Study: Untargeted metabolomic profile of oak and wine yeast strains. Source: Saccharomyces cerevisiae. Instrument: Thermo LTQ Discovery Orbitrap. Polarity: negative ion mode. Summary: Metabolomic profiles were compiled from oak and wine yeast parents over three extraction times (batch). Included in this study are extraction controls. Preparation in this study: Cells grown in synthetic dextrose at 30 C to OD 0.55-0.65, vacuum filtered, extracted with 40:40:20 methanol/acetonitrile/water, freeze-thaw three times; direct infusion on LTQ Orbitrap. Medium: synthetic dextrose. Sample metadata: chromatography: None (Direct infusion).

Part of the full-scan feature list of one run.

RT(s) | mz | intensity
34 | 326.612 | 1.7e5
34 | 163.895 | 1.1e5
34 | 163.884 | 9.7e4
34 | 72.840 | 8.7e4
34 | 679.515 | 3.4e4
35 | 655.276 | 1.1e5
35 | 163.865 | 7.3e4
35 | 163.902 | 7.5e4
35 | 195.629 | 5.6e4
35 | 163.850 | 5.5e4
35 | 485.825 | 5.2e4
35 | 654.935 | 3.9e4
35 | 131.035 | 3.6e4
35 | 101.061 | 2.6e4
36 | 655.554 | 3.4e5
36 | 655.473 | 2.5e5
36 | 656.090 | 2.1e5
36 | 163.913 | 8.2e4
36 | 72.896 | 4.2e4
36 | 655.217 | 8.9e4
36 | 326.556 | 4.5e4
36 | 326.652 | 2.3e4
37 | 655.816 | 1.1e5
37 | 163.955 | 1.1e5
37 | 99.043 | 3.9e4
38 | 655.697 | 2.6e5
38 | 163.859 | 7.6e4
38 | 91.040 | 4.2e4
38 | 655.534 | 4.4e5
38 | 655.567 | 3.7e5
38 | 655.489 | 2.7e5
38 | 163.898 | 9.9e4
38 | 163.863 | 8.7e4
38 | 163.888 | 8.6e4
38 | 72.826 | 6.7e4
38 | 163.820 | 6.3e4
38 | 72.818 | 4.9e4
39 | 655.450 | 3.5e5
39 | 163.830 | 8.0e4
39 | 654.889 | 7.4e4
39 | 72.834 | 7.0e4
39 | 72.816 | 5.5e4
39 | 72.824 | 5.1e4
39 | 72.815 | 5.0e4
39 | 72.802 | 4.2e4
39 | 72.796 | 2.7e4
39 | 655.339 | 2.5e5
39 | 326.610 | 2.0e5
39 | 654.965 | 9.4e4
39 | 655.028 | 8.9e4
39 | 163.823 | 7.8e4
39 | 163.809 | 7.1e4
39 | 72.807 | 6.5e4
39 | 163.805 | 6.0e4
39 | 163.840 | 6.0e4
39 | 72.799 | 3.8e4
40 | 163.916 | 1.3e5
40 | 163.853 | 8.8e4
40 | 163.906 | 8.7e4
40 | 163.844 | 7.0e4
40 | 785.559 | 5.4e4
40 | 655.650 | 4.1e5
40 | 655.715 | 3.4e5
40 | 163.942 | 9.9e4
40 | 72.860 | 8.6e4
40 | 72.848 | 8.0e4
40 | 195.636 | 6.2e4
41 | 655.421 | 4.1e5
41 | 655.808 | 1.6e5
41 | 72.820 | 7.5e4
41 | 163.857 | 7.3e4
41 | 72.843 | 7.1e4
41 | 196.341 | 3.1e4
41 | 655.842 | 2.6e5
41 | 72.864 | 6.7e4
41 | 395.247 | 3.9e4
42 | 655.780 | 3.1e5
42 | 656.097 | 2.9e5
42 | 163.933 | 8.3e4
42 | 164.033 | 7.0e4
42 | 72.878 | 6.4e4
42 | 91.040 | 4.0e4
42 | 326.588 | 2.1e5
43 | 72.887 | 5.6e4
44 | 656.323 | 2.3e5
